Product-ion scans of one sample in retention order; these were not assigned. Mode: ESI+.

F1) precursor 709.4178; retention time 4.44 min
89.0584 (5) 95.0849 (9) 133.0897 (5) 184.0744 (8) 215.1313 (6) 239.1606 (4) 266.1863 (5) 301.0991 (5) 379.2466 (5) 411.1570 (4) 610.3568 (5) 610.8667 (6) 613.3027 (4) 630.3750 (4) 630.8743 (4) 680.9185 (5) 705.3663 (6) 706.3961 (20) 706.9059 (21) 707.4239 (27) 707.9166 (11) 709.4182 (100)

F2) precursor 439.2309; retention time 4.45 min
85.0655 (4) 95.0880 (4) 121.0955 (4) 125.0205 (4) 163.0590 (4) 163.1102 (4) 177.0454 (3) 211.0959 (4) 227.0709 (4) 245.1344 (4) 249.1507 (5) 266.0990 (4) 281.1031 (5) 294.1137 (6) 403.2480 (4) 419.2710 (4) 423.1203 (4) 423.2258 (4) 436.2655 (10) 436.9658 (4) 437.2509 (15) 439.2302 (100)

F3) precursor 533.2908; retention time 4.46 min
101.0602 (20) 125.0955 (37) 133.0844 (24) 189.1105 (23) 192.1235 (27) 215.1327 (25) 227.1295 (35) 245.1383 (29) 309.1815 (22) 369.2286 (23) 373.1888 (20) 387.2014 (22) 387.2384 (24) 401.2162 (29) 447.2560 (19) 516.3094 (19) 517.3114 (31) 518.3185 (23) 530.2774 (20) 530.3450 (19) 530.7823 (23) 531.2933 (100)

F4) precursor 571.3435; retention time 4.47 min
89.0605 (10) 97.0984 (9) 133.0930 (6) 139.0783 (5) 141.0917 (5) 171.1005 (7) 181.1251 (6) 183.0997 (5) 187.1343 (6) 215.1251 (8) 227.1401 (5) 243.1466 (6) 245.1365 (7) 360.2258 (5) 381.1480 (6) 383.2047 (5) 551.3150 (8) 568.3061 (14) 569.2629 (37) 569.3231 (19) 569.8149 (5) 571.3466 (100)

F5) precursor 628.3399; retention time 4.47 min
89.0583 (15) 133.0850 (13) 145.0997 (10) 167.1056 (17) 189.1142 (10) 199.1328 (15) 201.1110 (27) 209.1272 (11) 215.1282 (33) 239.1638 (11) 243.1423 (10) 303.1864 (13) 381.1862 (10) 608.3469 (11) 611.3250 (10) 625.2788 (41) 625.3250 (55) 625.3976 (13) 625.8325 (18) 626.2996 (13) 626.3549 (19) 628.3345 (100)

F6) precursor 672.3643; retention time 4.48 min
135.0815 (12) 177.1123 (8) 183.1121 (9) 187.1302 (9) 193.1086 (9) 199.1322 (18) 201.1101 (20) 215.1278 (50) 245.1379 (10) 277.0931 (13) 296.2051 (8) 367.2002 (8) 409.1742 (8) 415.2430 (11) 431.2298 (9) 641.8864 (8) 655.3282 (11) 669.3455 (40) 669.8723 (18) 670.3182 (17) 670.3818 (22) 672.3602 (100)

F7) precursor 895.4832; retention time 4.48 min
83.0474 (6) 137.0559 (5) 184.0706 (4) 235.1660 (4) 301.0952 (6) 303.0846 (5) 369.1764 (4) 417.2538 (4) 433.2621 (4) 439.2244 (6) 449.2548 (5) 467.2343 (5) 495.2233 (5) 520.7538 (4) 537.3164 (5) 616.2967 (5) 818.3271 (4) 878.4720 (4) 891.5321 (8) 892.4989 (7) 893.4785 (7) 895.4894 (100)

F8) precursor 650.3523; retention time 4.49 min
89.0602 (16) 125.0603 (10) 126.0992 (11) 155.1095 (9) 161.0941 (11) 181.0596 (9) 201.1137 (16) 202.1150 (10) 215.1251 (33) 227.1271 (17) 245.1401 (19) 259.1547 (20) 309.1270 (17) 331.1902 (11) 399.2315 (10) 441.2464 (10) 630.3657 (13) 647.3326 (41) 647.3780 (35) 647.8642 (26) 648.3836 (15) 650.3519 (100)

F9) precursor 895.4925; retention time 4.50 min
137.0596 (7) 165.0872 (4) 169.1237 (4) 177.0552 (5) 184.0740 (4) 215.1374 (7) 259.1569 (5) 421.2183 (4) 432.2403 (4) 433.2635 (4) 439.2335 (6) 481.2311 (5) 504.2359 (4) 525.1984 (4) 533.2815 (4) 830.4559 (5) 891.5512 (5) 892.4438 (6) 893.3740 (4) 893.4186 (5) 893.4965 (7) 895.4910 (100)

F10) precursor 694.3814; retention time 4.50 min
121.0879 (12) 133.0879 (21) 175.1121 (13) 201.1099 (20) 215.1275 (31) 289.1061 (12) 322.2444 (14) 409.2166 (19) 417.1897 (12) 417.2477 (13) 449.2515 (13) 519.3514 (13) 600.3422 (13) 659.3595 (13) 691.3477 (21) 691.4007 (25) 691.4348 (33) 691.9017 (27) 692.0459 (13) 692.3204 (12) 692.3926 (41) 694.3738 (100)

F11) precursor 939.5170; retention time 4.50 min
184.0723 (4) 201.1156 (2) 215.1324 (3) 216.1329 (8) 227.1231 (3) 259.1567 (3) 273.0571 (3) 279.2342 (3) 341.1402 (3) 435.2325 (3) 439.2385 (3) 453.2475 (3) 481.2640 (3) 511.2505 (3) 535.3206 (4) 625.3389 (3) 728.8286 (2) 935.5074 (4) 935.5621 (7) 936.5521 (3) 937.4980 (7) 939.5129 (100)

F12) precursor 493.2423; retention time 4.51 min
123.0820 (8) 125.0984 (6) 135.1165 (6) 147.0775 (6) 163.1248 (6) 167.1064 (10) 205.1287 (6) 249.1118 (17) 249.1419 (6) 265.1405 (6) 305.1354 (10) 313.1835 (10) 405.8710 (6) 448.2325 (6) 457.2834 (7) 457.3620 (6) 473.2487 (6) 477.3029 (8) 486.7732 (7) 490.2872 (14) 491.2921 (42) 493.2422 (100)

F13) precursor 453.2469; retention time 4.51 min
95.0458 (10) 109.1000 (7) 147.0769 (6) 163.1124 (6) 165.0882 (8) 181.1196 (7) 183.0942 (8) 211.0948 (6) 228.1268 (7) 231.1386 (7) 233.1619 (8) 242.1410 (7) 263.0728 (7) 288.1505 (6) 326.1016 (7) 383.3062 (9) 422.2789 (6) 435.2407 (8) 437.2875 (10) 451.1589 (8) 451.2655 (45) 453.2474 (100)

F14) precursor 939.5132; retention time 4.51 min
147.1331 (2) 183.0943 (2) 184.0725 (4) 215.1293 (3) 311.1329 (3) 317.2176 (2) 364.0657 (3) 439.2316 (3) 460.3693 (2) 471.1874 (2) 507.2406 (2) 529.2776 (2) 581.3244 (3) 635.2628 (2) 732.3489 (2) 751.3957 (4) 845.3801 (2) 935.5689 (5) 936.5590 (2) 937.4814 (3) 937.5593 (6) 939.5115 (100)

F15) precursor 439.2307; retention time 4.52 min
103.0515 (3) 125.0964 (5) 144.0915 (3) 171.0716 (3) 181.1131 (3) 202.1217 (4) 203.0193 (3) 216.9964 (3) 227.1375 (3) 237.1530 (4) 243.1143 (3) 245.0662 (3) 246.1493 (4) 295.2228 (4) 307.1884 (4) 402.2285 (4) 419.2552 (3) 423.2879 (4) 430.1837 (4) 436.2738 (7) 437.2442 (9) 439.2328 (100)

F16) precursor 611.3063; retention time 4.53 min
79.0553 (6) 89.0595 (11) 177.1106 (6) 187.1348 (10) 199.1331 (8) 215.1304 (7) 227.1242 (6) 239.1285 (6) 333.1673 (6) 335.2227 (6) 387.2117 (7) 409.2216 (6) 423.1913 (10) 445.1828 (6) 451.2133 (10) 515.2826 (9) 558.3680 (6) 591.3169 (6) 608.3461 (19) 608.4481 (7) 609.3251 (33) 611.3057 (100)

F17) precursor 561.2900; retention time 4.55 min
133.0839 (25) 143.1045 (25) 189.1100 (30) 199.0986 (30) 213.1133 (70) 227.1283 (85) 245.1368 (24) 373.1894 (61) 383.1925 (29) 387.2037 (65) 401.2153 (65) 402.2269 (24) 507.2544 (25) 525.2715 (48) 526.2828 (21) 543.2808 (67) 544.2854 (33) 549.3098 (26) 558.3008 (27) 558.3518 (26) 559.3071 (100) 559.3497 (34)

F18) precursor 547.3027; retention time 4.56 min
99.0444 (18) 133.0847 (23) 177.1146 (22) 184.0738 (19) 189.1125 (17) 197.1201 (24) 199.1346 (24) 211.1351 (18) 215.1293 (100) 227.1255 (18) 305.1743 (23) 335.1837 (33) 365.1613 (17) 442.2462 (23) 450.2350 (22) 453.2729 (21) 527.3272 (17) 544.2816 (50) 544.7938 (32) 545.2815 (59) 545.3052 (58) 545.3749 (28)

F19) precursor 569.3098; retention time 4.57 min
133.0881 (15) 171.1028 (12) 177.1165 (11) 189.1142 (10) 215.1284 (100) 216.1325 (19) 223.1336 (12) 227.1346 (13) 245.1424 (11) 251.1251 (21) 259.1570 (10) 303.1848 (10) 415.2324 (10) 475.2916 (14) 540.2896 (12) 549.3221 (12) 549.8107 (13) 555.3034 (13) 566.2952 (67) 566.3650 (17) 566.8116 (20) 567.3116 (57)

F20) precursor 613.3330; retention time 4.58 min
89.0607 (5) 99.0505 (4) 121.1003 (3) 153.0889 (3) 189.1137 (4) 215.1277 (32) 216.1292 (5) 227.1323 (5) 251.1594 (3) 259.1493 (4) 347.2146 (3) 427.1057 (4) 508.7856 (3) 557.3149 (3) 593.3203 (3) 593.8392 (4) 595.3149 (3) 610.3160 (18) 610.4207 (3) 610.8249 (12) 611.3141 (27) 613.3290 (100)

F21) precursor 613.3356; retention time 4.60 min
89.0590 (5) 125.0985 (5) 133.0832 (6) 171.1035 (4) 189.1098 (4) 199.1331 (3) 215.1277 (51) 216.1334 (5) 227.1330 (4) 245.1283 (3) 259.1518 (5) 303.1796 (4) 415.2367 (4) 508.2843 (4) 551.3290 (4) 581.3096 (4) 593.3260 (4) 610.3239 (24) 610.8494 (16) 611.3145 (23) 611.8249 (4) 613.3289 (100)

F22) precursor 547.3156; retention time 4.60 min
97.1019 (23) 157.0879 (18) 159.1119 (20) 171.1087 (16) 213.1118 (51) 215.1285 (45) 227.1286 (72) 228.1305 (20) 231.1225 (34) 245.1369 (26) 355.2153 (22) 359.2083 (46) 373.2202 (69) 387.2021 (27) 401.2086 (27) 511.2913 (37) 527.2994 (16) 529.3004 (100) 544.3189 (17) 545.2926 (50) 545.3516 (17) 547.3129 (55)

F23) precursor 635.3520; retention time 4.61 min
89.0580 (8) 107.0868 (7) 125.0913 (7) 133.0835 (13) 177.1134 (9) 189.1101 (11) 215.1278 (75) 216.1315 (8) 227.1299 (7) 303.1828 (6) 309.1984 (6) 335.1842 (8) 415.2286 (7) 435.2545 (8) 437.2180 (6) 597.3273 (6) 615.3514 (12) 615.8414 (8) 632.3340 (31) 632.8425 (11) 633.3600 (33) 635.3447 (100)

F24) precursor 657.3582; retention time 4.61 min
125.0953 (7) 133.0865 (6) 177.1173 (5) 186.1017 (4) 199.1359 (6) 215.1265 (37) 216.1329 (5) 299.1480 (4) 303.1741 (5) 321.2372 (4) 351.1953 (5) 615.3558 (5) 637.3687 (6) 639.3716 (4) 653.8575 (4) 654.3199 (8) 654.3546 (11) 654.8804 (13) 655.2890 (5) 655.3390 (19) 655.3670 (18) 657.3549 (100)

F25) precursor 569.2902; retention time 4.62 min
89.0605 (3) 125.0948 (5) 133.0849 (4) 189.1130 (5) 209.1591 (3) 213.1311 (2) 215.1306 (12) 227.1286 (8) 245.1418 (3) 271.1752 (2) 314.1699 (3) 385.2175 (2) 395.2036 (5) 417.2318 (4) 549.3035 (3) 549.3375 (3) 555.3197 (3) 566.2820 (4) 566.3752 (4) 566.7964 (3) 567.3146 (18) 569.2961 (100)

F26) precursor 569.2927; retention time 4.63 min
97.0982 (5) 109.1032 (3) 125.1009 (5) 133.0967 (4) 135.1175 (5) 171.0967 (4) 199.0849 (3) 199.1268 (4) 227.1095 (4) 227.1335 (3) 245.1407 (4) 251.1301 (4) 287.1289 (3) 381.1873 (11) 391.2215 (4) 395.2079 (9) 409.1836 (4) 555.3155 (3) 566.3183 (8) 566.3723 (8) 567.3101 (24) 569.2950 (100)

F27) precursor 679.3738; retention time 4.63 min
122.0817 (5) 133.0894 (8) 171.1340 (5) 189.1115 (7) 215.1268 (50) 216.1299 (15) 253.1596 (5) 259.1568 (7) 301.1665 (5) 303.1719 (5) 335.2227 (5) 389.2168 (6) 522.2651 (5) 523.3153 (8) 647.3715 (6) 659.3759 (7) 675.3914 (6) 676.3611 (15) 676.4034 (13) 676.8878 (19) 677.3906 (27) 679.3705 (100)

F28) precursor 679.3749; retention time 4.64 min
89.0610 (17) 137.0951 (7) 171.1062 (7) 197.1119 (8) 215.1297 (84) 227.1270 (9) 253.1455 (6) 303.1816 (10) 323.2300 (6) 353.2824 (6) 411.1967 (7) 437.2166 (9) 475.3037 (7) 585.3393 (7) 585.8697 (6) 675.3783 (6) 675.9067 (7) 676.3678 (27) 676.8843 (23) 677.3793 (35) 677.5129 (6) 679.3709 (100)

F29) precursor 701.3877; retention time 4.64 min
89.0570 (11) 125.0987 (11) 133.0897 (7) 177.1107 (17) 189.1177 (12) 215.1262 (57) 217.1375 (6) 229.0827 (6) 259.1554 (11) 293.1733 (7) 361.2045 (7) 391.2323 (14) 593.2728 (6) 665.3455 (7) 681.3870 (7) 683.3727 (6) 697.8809 (7) 698.3586 (9) 698.4094 (9) 698.9023 (22) 699.3687 (31) 701.3857 (100)

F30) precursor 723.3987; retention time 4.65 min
123.0814 (7) 177.1172 (8) 184.0728 (30) 199.1344 (9) 215.1279 (50) 216.1387 (9) 281.0894 (6) 303.1818 (7) 339.1994 (7) 519.2793 (6) 554.3023 (6) 703.4011 (8) 703.4357 (8) 712.4046 (7) 719.3955 (11) 720.4242 (17) 720.8915 (9) 720.9333 (8) 721.4180 (31) 721.7208 (8) 721.8984 (11) 723.3978 (100)

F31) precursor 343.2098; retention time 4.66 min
81.0716 (3) 107.0155 (4) 111.0854 (5) 125.0932 (7) 139.0743 (6) 167.0746 (5) 185.0880 (5) 201.1000 (4) 201.1317 (4) 207.0963 (5) 209.0543 (5) 240.2275 (10) 241.2311 (7) 243.0643 (4) 250.0831 (5) 263.1978 (4) 291.1945 (6) 309.0412 (5) 317.1450 (4) 341.1725 (5) 341.2652 (9) 343.2109 (100)

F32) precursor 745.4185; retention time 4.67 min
89.0609 (7) 121.0827 (8) 136.1237 (8) 149.0959 (9) 171.1413 (11) 177.1178 (7) 189.1066 (14) 215.1283 (58) 216.1309 (17) 227.1355 (11) 259.1527 (11) 393.2318 (9) 453.2691 (7) 541.2621 (8) 699.3903 (8) 725.4194 (18) 742.3917 (23) 742.4604 (17) 742.9343 (40) 743.4252 (57) 743.8903 (11) 745.4088 (100)

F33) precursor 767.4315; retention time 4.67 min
125.0930 (11) 127.0748 (13) 133.0887 (17) 171.1391 (12) 184.0715 (26) 189.1089 (13) 199.1376 (20) 211.1375 (11) 215.1303 (39) 259.1500 (15) 291.1899 (13) 319.1859 (12) 347.1988 (11) 353.1347 (12) 481.2689 (12) 569.2742 (12) 763.4689 (13) 764.4216 (15) 764.4782 (23) 764.9349 (41) 765.4413 (41) 767.4226 (100)

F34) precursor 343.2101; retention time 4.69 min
109.0317 (5) 123.0871 (6) 125.0929 (5) 157.0848 (4) 159.0836 (5) 205.0624 (6) 221.1140 (6) 224.1761 (5) 245.1113 (5) 246.0764 (4) 266.1069 (5) 279.1386 (6) 280.1856 (5) 289.1754 (4) 294.1467 (4) 308.0844 (4) 324.1250 (5) 325.2083 (6) 334.1526 (4) 341.2163 (7) 341.2579 (6) 343.2129 (100)

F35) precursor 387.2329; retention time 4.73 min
95.0830 (6) 106.0833 (4) 107.0917 (3) 111.0807 (4) 113.0966 (3) 115.0518 (3) 125.0621 (3) 134.1129 (4) 146.0682 (3) 151.0130 (3) 167.1091 (5) 184.0720 (5) 201.0427 (6) 209.0895 (4) 229.1396 (3) 260.1381 (3) 281.1106 (4) 351.2349 (5) 353.2655 (4) 378.6693 (3) 385.2170 (4) 387.2359 (100)

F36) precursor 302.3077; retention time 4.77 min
95.0914 (4) 99.0808 (3) 101.0610 (3) 116.1062 (3) 117.0751 (3) 130.9816 (3) 134.1195 (12) 158.1043 (3) 159.0818 (5) 172.0380 (3) 205.0748 (3) 213.0456 (3) 239.1838 (3) 245.1038 (3) 255.0703 (3) 257.1827 (3) 258.2754 (4) 261.0489 (3) 261.0889 (4) 292.1176 (3) 299.1594 (3) 302.3075 (100)

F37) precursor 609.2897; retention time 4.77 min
125.0984 (5) 153.0936 (5) 167.1057 (8) 171.1152 (4) 209.0803 (5) 233.1114 (5) 293.2086 (5) 352.1787 (5) 363.1768 (5) 387.2432 (4) 388.2056 (4) 421.1845 (12) 423.1933 (12) 433.2718 (7) 446.2461 (6) 571.3717 (5) 588.3478 (7) 594.3582 (5) 606.2766 (5) 606.3320 (20) 607.3316 (24) 609.2879 (100)

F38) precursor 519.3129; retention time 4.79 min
83.0867 (3) 89.0577 (3) 121.1042 (3) 125.0977 (6) 127.1166 (3) 179.1041 (4) 217.1458 (4) 257.1832 (3) 285.2062 (4) 321.1489 (3) 329.1777 (5) 359.2385 (10) 360.2488 (4) 459.2695 (4) 499.3100 (4) 501.3345 (6) 503.3313 (6) 516.3071 (6) 517.2800 (27) 517.3147 (40) 517.7704 (4) 519.3172 (100)

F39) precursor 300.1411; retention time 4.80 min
87.0449 (27) 116.1082 (27) 125.0442 (31) 134.1172 (39) 147.1137 (26) 171.0271 (27) 171.1002 (34) 174.0898 (36) 175.0947 (27) 189.1117 (73) 222.1001 (28) 227.0595 (42) 231.0567 (68) 234.0645 (33) 235.0860 (54) 241.1212 (58) 245.0689 (81) 249.0659 (100) 258.2719 (31) 263.0804 (43) 275.0984 (28) 287.0747 (36)

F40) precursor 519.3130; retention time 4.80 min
125.0954 (5) 137.0958 (3) 161.0581 (4) 163.1127 (3) 171.1419 (4) 215.1542 (3) 219.1009 (4) 227.0577 (4) 239.1596 (4) 249.1353 (4) 293.2080 (4) 323.2617 (5) 350.1825 (3) 359.2914 (3) 385.2280 (3) 419.2382 (4) 463.2769 (4) 501.2883 (3) 501.3221 (5) 516.3041 (5) 517.3092 (38) 519.3165 (100)

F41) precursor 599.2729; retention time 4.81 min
150.1029 (13) 171.1034 (17) 199.1334 (21) 227.1279 (52) 231.0507 (18) 243.0626 (13) 245.0688 (16) 263.0813 (16) 397.2131 (13) 411.1667 (37) 415.2332 (16) 425.1838 (16) 452.2332 (13) 455.2655 (13) 469.2372 (16) 579.3547 (13) 581.3231 (17) 583.3249 (17) 596.3103 (28) 597.2988 (68) 597.3455 (91) 599.2737 (100)

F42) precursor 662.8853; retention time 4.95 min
125.0994 (26) 153.0926 (24) 177.1108 (19) 215.1317 (38) 227.1263 (100) 245.1383 (20) 397.2216 (31) 398.2257 (28) 413.2186 (22) 415.2323 (39) 431.2391 (22) 453.2464 (34) 454.2520 (39) 457.2344 (21) 472.2547 (23) 623.3508 (24) 659.3661 (32) 659.4016 (39) 659.8811 (21) 660.3608 (30) 660.4006 (42) 662.8915 (88)

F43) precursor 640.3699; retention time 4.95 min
111.0487 (13) 111.0792 (16) 125.0966 (14) 177.0865 (12) 177.1130 (26) 181.1194 (13) 197.1222 (15) 215.1280 (18) 227.1248 (15) 239.1605 (13) 241.1222 (12) 277.0923 (13) 281.0835 (12) 321.2443 (13) 401.2253 (12) 435.2622 (17) 451.1570 (14) 623.3450 (17) 637.3312 (56) 637.3900 (25) 638.3328 (36) 640.3715 (100)

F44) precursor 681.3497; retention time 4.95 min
101.0578 (13) 133.0840 (18) 184.0759 (37) 199.1398 (17) 203.1413 (14) 211.1322 (13) 215.1308 (25) 263.0817 (14) 265.0946 (13) 275.2003 (14) 323.2537 (26) 325.1903 (14) 493.2414 (36) 513.2669 (13) 677.8818 (27) 678.3130 (18) 678.3490 (16) 678.3980 (41) 679.3464 (41) 679.3984 (59) 679.4562 (35) 681.3448 (100)

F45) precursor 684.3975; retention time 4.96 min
113.0982 (11) 125.0974 (23) 145.0999 (13) 175.1160 (10) 184.0747 (18) 215.1278 (24) 216.1361 (9) 227.1284 (20) 239.1700 (9) 275.1820 (10) 277.2198 (10) 294.2273 (10) 455.2066 (10) 501.2851 (17) 515.2939 (10) 602.3253 (9) 672.9012 (9) 681.3491 (74) 682.3416 (45) 682.4351 (13) 682.8647 (12) 684.3942 (100)

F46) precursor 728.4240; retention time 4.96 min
89.0586 (11) 99.0448 (12) 179.1433 (10) 184.0738 (19) 199.1344 (15) 215.1286 (25) 227.1412 (16) 259.1513 (10) 321.2324 (15) 339.2464 (12) 406.2285 (12) 467.3149 (10) 477.2737 (14) 576.2774 (11) 713.4349 (10) 716.9109 (15) 725.4094 (53) 725.8787 (11) 725.9343 (24) 726.4168 (31) 726.8999 (12) 728.4179 (100)

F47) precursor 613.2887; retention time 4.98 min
159.1208 (16) 189.1127 (13) 199.1329 (13) 209.0486 (11) 209.1160 (14) 215.1371 (13) 227.1264 (15) 233.0790 (12) 245.0700 (13) 263.0801 (32) 319.1036 (13) 321.2396 (13) 425.1777 (31) 443.1955 (17) 455.2211 (13) 471.1949 (13) 610.3064 (15) 610.3447 (25) 610.8423 (15) 611.3090 (100) 611.3410 (94) 613.2976 (63)

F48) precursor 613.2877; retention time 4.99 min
89.0619 (16) 125.0967 (19) 161.0623 (15) 167.1089 (14) 177.1047 (16) 215.1308 (25) 227.1294 (19) 228.1310 (14) 235.0850 (16) 245.0670 (23) 245.1365 (14) 273.1803 (17) 423.2002 (25) 425.1822 (64) 427.2313 (16) 429.2477 (14) 441.2579 (15) 443.1949 (17) 453.1759 (24) 593.3278 (16) 610.3205 (33) 611.3077 (100)

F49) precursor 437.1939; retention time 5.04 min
89.0611 (10) 121.0656 (5) 137.0974 (10) 167.1071 (5) 170.1245 (6) 172.9736 (5) 185.1344 (5) 189.1199 (5) 208.1100 (5) 233.1838 (6) 250.1589 (5) 282.1804 (5) 299.1618 (6) 308.1681 (5) 330.6589 (6) 363.1629 (6) 381.2984 (7) 417.2606 (6) 421.2213 (5) 435.2327 (24) 435.2695 (54) 437.1955 (100)

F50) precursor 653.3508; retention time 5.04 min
95.0849 (8) 184.0719 (11) 191.1050 (8) 209.1075 (8) 215.1283 (11) 227.1262 (8) 229.1479 (8) 251.1235 (10) 397.2262 (9) 465.2454 (10) 467.2410 (8) 469.2407 (8) 488.2615 (11) 493.2306 (12) 507.2739 (8) 619.3872 (8) 637.3866 (7) 645.3763 (11) 650.3666 (19) 650.8500 (8) 651.3431 (45) 653.3524 (100)

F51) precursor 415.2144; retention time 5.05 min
119.0850 (100) 119.1212 (4) 127.1109 (7) 131.0751 (5) 135.0782 (14) 147.0584 (5) 155.1080 (5) 157.0821 (4) 189.1163 (6) 225.1091 (5) 227.0899 (5) 227.1320 (10) 277.2159 (4) 279.1583 (4) 279.1961 (5) 300.1722 (6) 317.2017 (5) 357.1749 (5) 373.1968 (5) 413.1049 (4) 413.2524 (19) 413.3195 (6)

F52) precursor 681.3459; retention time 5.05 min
89.0590 (11) 109.0641 (6) 181.1256 (7) 184.0732 (15) 215.1288 (10) 221.1559 (7) 227.1193 (6) 267.1194 (6) 271.1642 (7) 283.1707 (6) 353.2307 (6) 437.2140 (11) 493.2449 (12) 637.3600 (6) 665.4046 (6) 666.4116 (6) 677.3515 (9) 677.8730 (10) 678.3812 (24) 678.8986 (11) 679.3706 (20) 681.3494 (100)

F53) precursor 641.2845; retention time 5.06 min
133.0842 (6) 139.1098 (7) 177.1108 (8) 189.1115 (20) 207.0992 (7) 227.0583 (18) 227.1286 (28) 245.0735 (18) 246.0731 (6) 263.0832 (24) 301.0933 (6) 415.2305 (8) 453.1837 (32) 454.1914 (9) 455.2274 (12) 469.2466 (7) 471.1917 (15) 607.3053 (9) 625.3432 (10) 638.3936 (8) 639.3421 (29) 641.2857 (100)

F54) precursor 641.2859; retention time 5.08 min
125.0966 (10) 133.0906 (6) 161.0982 (7) 189.1096 (7) 199.1367 (7) 227.0578 (14) 227.1277 (30) 245.0708 (18) 263.0832 (7) 383.2043 (6) 397.2222 (6) 401.2115 (5) 453.1830 (36) 454.1805 (15) 455.2287 (8) 469.2448 (9) 471.1940 (13) 607.3192 (6) 638.4106 (10) 638.4423 (8) 639.3401 (23) 641.2836 (100)

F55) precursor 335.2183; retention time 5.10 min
83.0530 (2) 123.0789 (2) 124.0538 (2) 125.0956 (2) 151.1124 (2) 161.0647 (2) 163.0785 (2) 185.0500 (2) 195.0996 (4) 204.0754 (2) 217.1259 (3) 220.1862 (3) 224.1350 (2) 238.1442 (3) 241.1930 (3) 283.1480 (3) 287.1964 (2) 288.1233 (3) 288.2108 (4) 317.2124 (3) 333.2022 (7) 335.2216 (100)

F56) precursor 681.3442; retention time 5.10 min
135.1099 (3) 167.1096 (3) 184.0735 (5) 215.1296 (5) 227.1320 (7) 231.1133 (4) 267.1221 (4) 305.1357 (3) 321.2106 (3) 437.2468 (4) 493.2385 (3) 493.2589 (4) 494.2388 (4) 661.3875 (3) 677.8841 (3) 678.3378 (7) 678.3889 (17) 678.8962 (12) 679.3433 (12) 679.4064 (20) 679.4625 (24) 681.3458 (100)

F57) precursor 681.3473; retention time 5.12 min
101.0559 (3) 133.0904 (3) 184.0746 (9) 215.1435 (3) 267.0886 (3) 267.1211 (3) 337.2387 (3) 369.2211 (3) 438.2232 (3) 491.2261 (3) 493.2445 (6) 655.3896 (3) 663.4104 (3) 664.3778 (3) 677.3817 (3) 677.9083 (3) 678.3889 (15) 678.8936 (10) 679.3286 (14) 679.4094 (19) 679.4619 (38) 681.3452 (100)

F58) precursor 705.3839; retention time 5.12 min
177.1123 (9) 184.0713 (11) 215.1285 (17) 245.1334 (8) 271.1626 (8) 369.2254 (8) 375.1779 (7) 375.6799 (7) 395.2393 (8) 397.2127 (14) 477.9243 (9) 667.3655 (7) 667.8821 (7) 701.9293 (9) 702.3503 (7) 702.3856 (7) 702.4302 (11) 702.8900 (8) 703.3448 (18) 703.4289 (31) 703.8726 (11) 705.3848 (100)

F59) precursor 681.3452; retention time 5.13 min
149.0965 (4) 151.1113 (5) 177.1129 (5) 184.0754 (18) 211.0919 (4) 225.1443 (4) 227.1292 (5) 255.1553 (6) 283.1728 (4) 415.2379 (5) 493.2442 (6) 495.2506 (4) 537.2861 (4) 662.3771 (5) 678.3134 (5) 678.3862 (13) 678.4441 (7) 678.8948 (12) 679.3593 (18) 679.4069 (31) 679.4594 (78) 681.3470 (100)

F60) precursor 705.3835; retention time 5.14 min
123.0758 (10) 125.0959 (14) 175.1096 (7) 177.1135 (9) 181.1177 (8) 184.0702 (7) 209.1525 (7) 215.1268 (13) 221.1450 (9) 243.1164 (9) 245.1407 (7) 409.2676 (8) 464.2975 (8) 671.4026 (8) 685.3851 (8) 701.4166 (9) 702.4096 (27) 702.9069 (15) 703.3235 (17) 703.4008 (30) 703.4257 (32) 705.3860 (100)

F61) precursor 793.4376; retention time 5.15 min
93.0683 (3) 215.1263 (4) 227.1283 (5) 237.1054 (3) 315.1638 (6) 475.2709 (4) 477.2267 (3) 479.2587 (5) 493.2857 (4) 511.2831 (4) 742.9420 (4) 779.4564 (4) 789.4130 (6) 789.4430 (7) 789.4847 (13) 789.9454 (5) 790.4802 (9) 790.9328 (5) 791.4737 (17) 791.5572 (5) 791.9164 (9) 793.4340 (100)

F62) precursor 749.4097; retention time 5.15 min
89.0601 (6) 177.1155 (6) 184.0722 (8) 191.1057 (6) 215.1308 (7) 227.1339 (5) 259.0900 (5) 293.2208 (5) 327.1748 (5) 365.1855 (6) 435.2446 (5) 462.2103 (5) 564.2903 (5) 740.4224 (5) 745.4283 (16) 746.4158 (10) 746.4526 (10) 746.8923 (5) 746.9379 (8) 747.4057 (16) 747.4500 (18) 749.4088 (100)

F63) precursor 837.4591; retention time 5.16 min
133.0877 (6) 137.0957 (5) 184.0733 (7) 221.1488 (4) 227.1240 (4) 261.1516 (5) 270.1281 (5) 289.1476 (7) 291.1955 (5) 299.1177 (5) 321.2150 (4) 425.2087 (4) 799.4954 (4) 833.4077 (4) 833.4821 (27) 833.9907 (5) 834.4407 (7) 834.4949 (15) 835.0071 (5) 835.4473 (13) 835.4965 (14) 837.4556 (100)
